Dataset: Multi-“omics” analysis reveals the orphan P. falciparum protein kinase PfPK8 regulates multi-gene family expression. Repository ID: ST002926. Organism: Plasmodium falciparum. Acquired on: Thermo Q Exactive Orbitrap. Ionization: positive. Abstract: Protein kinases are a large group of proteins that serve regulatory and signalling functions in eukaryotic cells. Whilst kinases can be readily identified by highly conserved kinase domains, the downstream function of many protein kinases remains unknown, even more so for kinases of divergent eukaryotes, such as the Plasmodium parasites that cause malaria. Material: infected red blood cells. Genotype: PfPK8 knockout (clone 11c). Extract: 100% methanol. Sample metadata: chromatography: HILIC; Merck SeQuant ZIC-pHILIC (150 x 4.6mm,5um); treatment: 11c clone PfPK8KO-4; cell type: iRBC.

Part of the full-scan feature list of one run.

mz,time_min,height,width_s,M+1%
276.728,0.09,1.1e6,213,-
724.569,0.20,1.9e5,14,-
340.294,0.31,2.2e5,18,-
100.112,0.51,1.2e5,22,-
453.396,0.63,1.2e5,20,-
340.215,0.76,4.3e5,11,-
340.315,0.76,3.0e5,4,38
340.191,0.76,1.3e5,9,-
453.429,0.76,1.2e5,14,-
340.225,0.88,2.0e5,12,-
340.204,1.00,2.0e5,7,38
100.112,1.01,1.3e5,27,-
340.225,1.13,2.3e5,7,-
100.112,1.18,1.1e5,12,-
340.315,1.26,1.5e5,14,-
340.216,1.36,3.7e5,12,-
340.225,1.38,2.2e5,13,28
340.304,1.43,3.5e5,16,42
100.112,1.61,1.2e5,49,-
340.303,1.67,5.0e5,6,41
130.966,1.67,3.8e5,5,-
130.050,1.67,2.4e5,146,-
453.409,1.67,2.2e5,8,-
132.965,1.67,2.0e5,5,-
340.192,1.67,1.4e5,8,-
125.060,1.67,1.1e5,25,-
340.216,1.69,3.6e5,17,-
374.237,1.73,1.3e5,141,-
340.805,1.92,1.4e5,16,-
340.315,2.07,1.3e5,19,-
453.275,2.10,1.7e5,8,-
340.716,2.10,1.3e5,12,-
340.805,2.16,1.5e5,11,39
340.204,2.17,2.0e5,8,-
343.306,2.22,1.5e5,148,-
358.234,2.32,1.1e5,82,-
334.259,2.35,1.1e5,69,-
340.203,2.48,2.3e5,13,-
209.069,2.53,1.1e5,72,-
453.257,2.55,1.1e5,9,-
193.095,2.72,1.4e5,100,-
340.216,2.73,3.5e5,18,-
146.081,2.80,2.5e5,163,-
340.225,2.85,2.3e5,20,-
340.303,2.98,3.7e5,18,14
340.203,2.98,2.0e5,14,-
453.411,2.98,1.7e5,18,27
340.215,3.17,2.8e5,8,-
340.203,3.28,1.6e5,15,-
113.060,3.32,1.3e5,36,-
100.112,3.32,1.3e5,85,-
101.071,3.33,3.3e5,156,-
270.727,3.33,1.3e5,36,-
340.315,3.38,1.5e5,9,-
815.698,3.50,1.4e5,21,-
1027.776,3.51,2.7e5,9,-
1018.802,3.51,1.6e5,7,54
976.756,3.51,1.4e5,9,69
876.799,3.51,1.4e5,211,-
1080.816,3.51,1.2e5,5,-
1014.772,3.51,1.1e5,5,-
87.615,3.53,2.9e5,3,-
1055.808,3.53,2.2e5,7,-
1057.822,3.53,1.6e5,8,-
1016.786,3.53,1.5e5,19,71
1024.755,3.53,1.5e5,7,53
133.086,3.53,1.4e5,27,-
85.284,3.55,3.7e5,5,-
88.287,3.55,2.6e5,5,-
90.506,3.55,2.0e5,4,-
1059.840,3.55,2.0e5,7,-
87.727,3.55,1.8e5,3,-
226.180,3.55,1.3e5,10,-
90.730,3.55,1.1e5,5,-
1006.793,3.56,1.5e5,11,-
815.686,3.56,1.2e5,4,-
88.060,3.58,1.7e5,9,-
795.515,3.60,2.8e5,11,-
801.551,3.60,2.7e5,10,-
412.304,3.60,1.8e5,8,-
87.727,3.61,4.5e5,5,-
623.502,3.61,3.5e5,12,-
90.282,3.61,2.7e5,5,-
770.503,3.61,2.5e5,15,-
90.618,3.61,1.5e5,11,-
550.491,3.63,2.5e5,5,-
793.635,3.63,1.7e5,7,-
87.616,3.64,1.1e6,16,-
625.516,3.64,1.1e6,13,55
745.501,3.64,9.2e5,14,50
88.175,3.64,8.0e5,14,-
85.284,3.64,7.5e5,10,-
87.951,3.64,7.2e5,12,-
802.559,3.64,7.2e5,11,-
589.518,3.64,5.7e5,14,53
90.506,3.64,4.7e5,9,-
88.287,3.64,4.2e5,12,-
85.060,3.64,3.8e5,7,-
825.560,3.64,2.9e5,10,-
828.572,3.64,2.7e5,14,-
735.514,3.64,2.5e5,10,-
87.837,3.64,2.2e5,8,-
796.521,3.64,2.1e5,8,-
86.171,3.64,1.9e5,8,-
85.396,3.64,1.7e5,12,-
86.506,3.64,1.2e5,8,-
191.637,3.64,1.2e5,8,-
597.485,3.66,7.0e5,16,49
753.546,3.66,6.7e5,11,35
769.499,3.66,5.8e5,12,-
800.545,3.66,5.7e5,15,-
563.502,3.66,5.6e5,13,-
798.531,3.66,5.6e5,15,79
607.557,3.66,3.4e5,12,-
587.502,3.66,3.0e5,7,-
826.558,3.67,3.8e5,6,72
804.570,3.67,3.8e5,10,-
736.512,3.67,3.3e5,11,33
823.546,3.67,2.1e5,8,-
781.578,3.69,9.8e5,18,28
797.532,3.69,6.8e5,13,-
751.537,3.69,5.3e5,15,-
653.548,3.69,2.5e5,18,-
627.531,3.70,7.1e5,14,54
902.573,3.70,6.8e5,16,-
834.527,3.70,5.0e5,13,-
85.060,3.70,3.6e5,4,-
87.503,3.70,1.9e5,5,-
1002.771,3.72,9.1e5,9,57
591.533,3.72,6.8e5,18,49
808.511,3.72,6.5e5,13,60
692.522,3.72,6.1e5,17,48
1000.753,3.72,4.7e5,7,63
87.392,3.72,4.6e5,11,-
1054.801,3.72,4.6e5,7,78
1057.822,3.72,4.1e5,7,-
1073.305,3.72,4.0e5,10,-
92.690,3.72,3.9e5,4,-
1052.786,3.72,3.7e5,11,-
864.566,3.72,3.5e5,8,-
651.533,3.72,3.3e5,13,59
1059.838,3.72,3.1e5,7,-
629.548,3.72,2.9e5,6,-
877.563,3.72,2.9e5,11,-
824.545,3.72,2.8e5,3,-
92.912,3.72,1.5e5,4,-
624.507,3.72,1.4e5,13,-
92.949,3.72,1.2e5,11,-
1004.787,3.73,1.1e6,16,57
1028.786,3.73,1.1e6,13,57
855.577,3.73,7.9e5,11,-
90.282,3.73,4.8e5,10,-
1033.818,3.73,4.8e5,7,-
1210.809,3.73,3.6e5,5,-
734.495,3.73,3.4e5,7,-
90.394,3.73,1.7e5,14,-
785.515,3.75,9.6e5,14,-
549.487,3.75,8.8e5,15,-
998.293,3.75,7.9e5,12,-
879.577,3.75,7.1e5,12,-
1148.317,3.75,3.4e5,5,-
92.801,3.75,3.4e5,7,-
924.276,3.76,1.1e6,12,90
852.559,3.76,8.5e5,14,46
765.198,3.76,8.2e5,9,28
865.577,3.76,7.1e5,18,64
820.166,3.76,6.6e5,10,80
876.559,3.76,6.4e5,9,-
903.578,3.76,6.1e5,9,-
1056.815,3.76,5.7e5,8,-
1058.830,3.76,5.6e5,8,-
840.215,3.76,5.1e5,5,-
1074.304,3.76,5.1e5,11,-
631.512,3.76,4.8e5,12,-
100.915,3.76,3.6e5,6,-
835.530,3.76,3.4e5,9,-
92.913,3.76,3.2e5,10,-
654.507,3.76,1.5e5,6,-
90.058,3.76,1.5e5,11,-
703.223,3.78,1.0e6,11,-
1026.771,3.78,6.9e5,13,51
587.543,3.78,6.4e5,11,-
92.691,3.78,5.7e5,6,-
884.610,3.78,5.7e5,13,-
969.205,3.78,5.4e5,5,70
758.499,3.78,5.2e5,11,-
664.455,3.78,4.0e5,10,-
861.548,3.78,2.3e5,6,-
646.614,3.78,1.9e5,4,-
928.590,3.78,1.8e5,11,-
850.545,3.78,1.8e5,7,-
850.262,3.80,1.3e6,14,-
848.272,3.80,1.3e6,12,-
849.273,3.80,1.1e6,14,-
904.588,3.80,1.0e6,16,52
999.291,3.80,8.0e5,11,78
852.254,3.80,7.6e5,11,54
894.186,3.80,7.1e5,11,-
1195.818,3.80,6.1e5,12,-
930.604,3.80,5.8e5,13,-
